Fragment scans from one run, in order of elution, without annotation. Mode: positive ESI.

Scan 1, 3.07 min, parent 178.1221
Ion m/z	INTENSITY
91.0545	7
119.0510	50
149.0124	5
155.9597	8
158.9507	9
160.0868	15
166.0690	12
172.9451	8
178.1245	100

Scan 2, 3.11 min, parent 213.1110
Ion m/z	INTENSITY
84.9629	8
100.0838	9
111.0784	8
116.0586	7
117.0534	7
121.1027	7
131.9293	20
132.8963	10
133.1020	6
153.1223	11
159.0462	9
159.1115	5
162.0101	11
183.1377	6
195.1371	9
213.1088	100

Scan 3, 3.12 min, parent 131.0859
Ion m/z	INTENSITY
86.0916	13
115.0519	5
122.0196	5
126.9725	5
129.0634	6
131.0860	100

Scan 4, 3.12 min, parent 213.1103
Ion m/z	INTENSITY
123.0784	8
125.9827	13
134.1024	5
141.0739	7
143.9949	16
149.9391	5
172.9997	6
178.0789	6
185.0253	6
188.9237	8
195.1204	14
195.1464	12
196.1295	7
209.9012	10
213.1079	100

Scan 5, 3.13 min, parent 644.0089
Ion m/z	INTENSITY
114.9747	10
202.9300	7
203.0232	7
223.1265	10
245.0659	8
263.0056	7
284.9047	10
304.1221	11
351.9669	9
355.0750	7
371.1432	7
401.9009	10
414.9989	8
450.4561	8
519.9906	9
538.0067	12
565.9321	8
579.0865	7
581.9981	10
596.1722	11
597.9753	10
602.0084	31
604.6960	9
622.0314	17
634.9462	7
640.9993	9
641.5149	20
644.0144	100

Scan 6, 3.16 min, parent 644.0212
Ion m/z	INTENSITY
129.0670	40
140.9124	37
202.9812	51
268.9789	40
287.9488	43
307.9933	43
311.9992	37
330.9362	59
393.9617	41
395.8373	33
398.8908	43
428.0000	51
439.9593	43
452.1099	51
453.4066	71
502.8948	37
541.9950	40
568.5001	41
578.2710	38
584.8818	30
593.7090	54
597.8249	46
602.0331	90
607.7549	30
610.9689	30
635.2414	65
641.0042	100
641.3718	37

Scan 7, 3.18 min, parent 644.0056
Ion m/z	INTENSITY
103.0252	7
165.0000	8
192.9299	6
240.9882	9
246.9209	7
287.9489	8
325.1935	5
325.9604	6
333.1603	5
342.0900	5
347.1026	9
354.7603	11
376.9807	5
455.9766	6
467.6772	12
484.8183	7
537.7786	9
538.0164	6
553.8401	8
557.0999	7
564.0773	6
597.9714	10
602.0269	23
625.0490	7
630.2776	9
640.9931	30
641.5029	9
644.0110	100

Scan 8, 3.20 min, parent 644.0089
Ion m/z	INTENSITY
155.0872	4
237.9121	7
307.9876	7
371.9778	8
373.9640	5
435.8934	10
452.8105	7
470.9353	5
499.8613	5
510.9372	4
511.0486	5
515.1774	6
518.9310	4
519.8578	5
528.9412	5
535.7225	5
542.0046	7
582.3328	7
597.0928	5
601.9678	5
602.0157	10
627.0041	4
639.9952	6
640.9973	9
641.5119	17
642.0046	5
642.3492	4
644.0070	100

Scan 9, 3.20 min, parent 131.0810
Ion m/z	INTENSITY
86.0947	16
89.0026	11
91.0557	5
104.0093	6
122.0182	11
131.0849	100

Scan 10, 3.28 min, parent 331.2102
Ion m/z	INTENSITY
143.9984	3
149.0620	3
153.1302	4
153.9784	3
217.9371	3
223.0323	5
236.9672	3
247.9996	3
252.9063	3
265.9825	7
273.0132	6
288.9320	3
306.1955	4
329.1870	15
331.2090	100

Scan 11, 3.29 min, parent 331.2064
Ion m/z	INTENSITY
149.0997	2
155.0127	3
158.9340	5
165.0242	3
171.0118	3
212.9904	3
228.1305	4
255.1584	3
267.0555	6
268.8914	4
271.0467	2
296.9481	3
319.0429	5
321.9922	3
326.0020	2
329.1967	12
331.2096	100

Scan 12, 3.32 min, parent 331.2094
Ion m/z	INTENSITY
121.0997	1
149.0600	3
150.0596	1
150.1315	3
151.0321	2
198.1503	1
220.1042	1
223.1205	1
227.2004	1
227.9496	2
243.9509	3
248.8631	1
256.8970	1
259.0248	2
263.9415	1
273.1647	2
283.0971	2
284.1833	3
287.1414	1
288.0717	3
291.1540	1
292.1655	1
294.9795	2
307.2521	2
324.9678	2
329.1949	21
329.2502	2
331.2083	100

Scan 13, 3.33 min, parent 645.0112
Ion m/z	INTENSITY
161.0183	50
164.9786	61
316.9771	41
339.2171	41
350.1350	43
420.6941	50
436.8524	38
443.9300	50
456.8862	30
466.9305	50
474.9717	39
481.9385	41
506.9141	39
533.2620	36
544.8460	43
546.7903	36
562.0083	41
577.0728	34
578.9775	39
586.0554	57
599.6071	52
603.0221	100
615.4968	54
616.9697	61
618.0342	59
619.8147	64
623.0366	48
643.1824	48

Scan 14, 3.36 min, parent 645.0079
Ion m/z	INTENSITY
136.9075	56
189.0475	40
241.8956	44
276.8657	40
289.9349	44
306.0406	42
324.9054	55
338.0894	76
403.0617	47
406.8237	100
439.9214	64
480.9098	42
496.9732	45
501.1674	51
502.1587	40
512.5862	55
522.8251	45
548.8732	44
551.1879	56
552.4819	44
580.0028	42
601.9959	40
604.4573	49
606.9929	44
611.2811	42
612.5800	49
627.1791	47
645.0090	85

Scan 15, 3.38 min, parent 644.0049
Ion m/z	INTENSITY
100.9979	19
126.9549	18
245.0641	22
245.9343	22
268.9447	24
286.9282	26
312.0050	42
321.2107	28
329.9880	21
347.0066	21
468.9719	21
474.0415	21
478.1830	18
500.7827	33
539.0252	23
560.4615	24
560.9388	34
579.9738	22
583.1478	18
587.1689	20
600.9422	21
602.0096	26
602.0735	33
604.0246	44
629.7147	32
639.9748	20
640.9994	100
641.4882	24

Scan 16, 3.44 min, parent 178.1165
Ion m/z	INTENSITY
91.0531	39
119.0485	100
122.1034	29
125.9634	24
128.0629	12
132.9648	17

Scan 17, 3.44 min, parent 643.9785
Ion m/z	INTENSITY
173.0823	33
215.9874	23
225.0059	29
315.0075	28
325.0114	28
330.8889	29
331.0912	23
340.8698	24
376.9669	26
413.9949	26
414.7862	43
438.8230	24
439.9779	27
445.9395	31
504.9128	44
514.0051	26
517.9961	26
529.9137	29
538.6263	22
566.1725	22
580.5117	26
580.9011	26
602.0237	36
604.0291	31
617.9654	31
627.4673	28
641.0075	100
641.5049	50

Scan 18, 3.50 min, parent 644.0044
Ion m/z	INTENSITY
117.0746	43
138.9850	51
140.9848	43
188.0074	43
199.0800	43
250.9144	45
275.8991	41
284.1018	86
304.9584	45
319.0582	61
323.0225	51
336.8638	49
389.0575	63
430.9465	51
443.1655	67
455.9933	67
462.9903	41
500.8901	43
501.5399	49
555.9339	43
561.0708	78
594.9416	82
598.9540	41
602.0024	67
602.0311	100
622.0225	49
640.1605	63
640.9986	86

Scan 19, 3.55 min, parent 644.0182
Ion m/z	INTENSITY
80.9485	8
128.0633	6
129.0662	10
171.1099	7
325.9639	7
347.9157	8
402.8089	9
418.4755	8
449.9958	9
489.9012	10
495.9585	10
507.0469	7
531.7077	7
531.9943	7
536.9861	10
539.8231	8
551.9526	9
561.4963	8
562.0091	13
590.5687	9
596.9120	7
598.0155	7
602.0316	15
603.0366	7
641.0085	33
641.5061	7
642.3456	8
644.0127	100

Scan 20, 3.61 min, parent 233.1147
Ion m/z	INTENSITY
97.9938	10
99.9794	5
120.9667	7
124.0881	5
143.9915	6
144.9358	5
153.9772	6
171.1093	8
171.1359	8
187.1180	11
199.0296	5
208.9994	7
221.0598	8
231.1433	6
233.1116	100

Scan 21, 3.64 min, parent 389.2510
Ion m/z	INTENSITY
74.9359	8
125.0692	6
162.0968	5
177.9403	6
193.0889	6
193.1396	10
200.0966	7
242.9286	7
245.0947	5
261.1490	6
269.9193	8
292.1112	11
302.9009	8
307.9949	7
332.9718	6
338.8342	5
347.0852	4
358.0060	9
360.7742	4
364.9113	7
379.9960	7
387.1994	4
387.2448	5
389.2515	100

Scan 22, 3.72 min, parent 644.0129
Ion m/z	INTENSITY
206.0308	8
226.8709	6
241.0641	10
244.9242	6
290.7326	6
295.0210	6
305.8239	7
331.9641	6
355.2492	7
383.1430	7
391.8391	7
392.0093	10
395.9499	6
431.2025	10
435.9994	6
496.7926	9
513.0814	7
529.8953	7
533.9639	8
545.9210	6
583.0840	8
595.9942	6
604.0310	8
616.9576	6
641.0204	14
641.4320	8
641.4843	8
644.0120	100

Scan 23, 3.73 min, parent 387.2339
Ion m/z	INTENSITY
182.0880	17
199.1761	11
250.9977	12
253.9177	13
258.8606	14
261.0893	11
270.9285	20
284.9312	10
287.9398	18
295.9971	22
302.9666	13
316.9791	15
323.1647	10
325.0607	15
331.0086	11
340.2606	11
351.0164	14
351.1171	15
353.9403	13
358.9701	12
366.8672	12
368.2576	12
369.1894	15
378.3759	17
385.0213	12
385.1553	11
385.2528	20
387.2357	100

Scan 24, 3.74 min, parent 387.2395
Ion m/z	INTENSITY
107.0487	22
123.0470	21
123.1156	14
128.1085	16
136.9762	16
143.0493	11
165.0923	13
213.0931	11
267.0506	16
272.9870	12
288.0751	12
294.9192	13
299.1850	14
307.2151	12
327.0614	12
328.1599	15
347.0052	13
348.9941	19
353.0393	21
353.3133	13
359.0713	12
363.4189	14
365.4483	16
367.0200	16
379.2446	20
381.9659	17
385.1891	13
387.2351	100

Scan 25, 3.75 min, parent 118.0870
Ion m/z	INTENSITY
91.0535	10
116.0619	7
118.0862	100

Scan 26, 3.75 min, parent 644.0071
Ion m/z	INTENSITY
131.0846	6
142.9371	5
150.9518	5
167.0190	5
204.9735	5
232.9712	11
298.1539	5
302.1354	7
314.0335	6
337.1239	6
385.0890	5
404.7858	5
427.9544	6
470.8348	5
485.1873	5
501.6890	5
527.0479	8
528.8824	5
542.0403	5
577.9954	5
579.0646	10
582.5416	5
602.0058	5
618.8058	6
640.9971	5
641.3441	5
641.5024	12
644.0101	100

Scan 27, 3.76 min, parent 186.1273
Ion m/z	INTENSITY
75.0255	6
79.0257	9
102.9549	9
117.9797	6
121.0970	7
123.0792	8
125.9639	5
125.9892	7
127.0965	15
144.9832	8
145.1063	23
145.8822	4
163.1144	100
164.9844	6
166.0648	6
174.0663	9
179.9925	7
181.1273	22
182.1360	5
186.1249	17

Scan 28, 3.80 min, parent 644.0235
Ion m/z	INTENSITY
98.9873	42
114.8601	65
131.9500	42
198.0174	50
198.9317	47
213.0717	39
244.0959	32
291.0935	35
302.8965	39
313.2177	66
329.9020	52
399.0929	47
400.8811	40
400.9602	32
450.1120	48
454.9622	44
478.1122	37
481.6570	60
491.9389	40
499.2649	40
542.9775	37
602.0214	73
602.0493	100
610.0151	52
621.9985	34
641.0083	40
641.5341	44
642.2484	45

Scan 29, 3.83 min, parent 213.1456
Ion m/z	INTENSITY
85.9607	4
105.0705	4
131.9358	5
143.9946	11
149.9398	4
152.0723	3
195.1230	11
200.0992	5
203.0804	4
203.9665	5
213.1457	100

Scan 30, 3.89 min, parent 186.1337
Ion m/z	INTENSITY
76.0250	7
77.0054	13
85.0645	6
101.0413	6
115.9755	7
118.9188	4
127.0949	22
129.0677	6
139.0168	6
145.1045	33
146.9686	8
149.0822	4
161.1210	7
163.1150	100
164.1142	9
165.1501	4
169.9793	7
181.0625	6
181.0960	8
181.1247	22
182.1294	7
183.9999	8

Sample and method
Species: Homo sapiens
Acquired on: maXis impact HD
Extract: 90% ethanol-water
Material: stool (fecal swab)
Method: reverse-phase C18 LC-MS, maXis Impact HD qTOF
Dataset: American Gut Phase 1 - Metabolomics
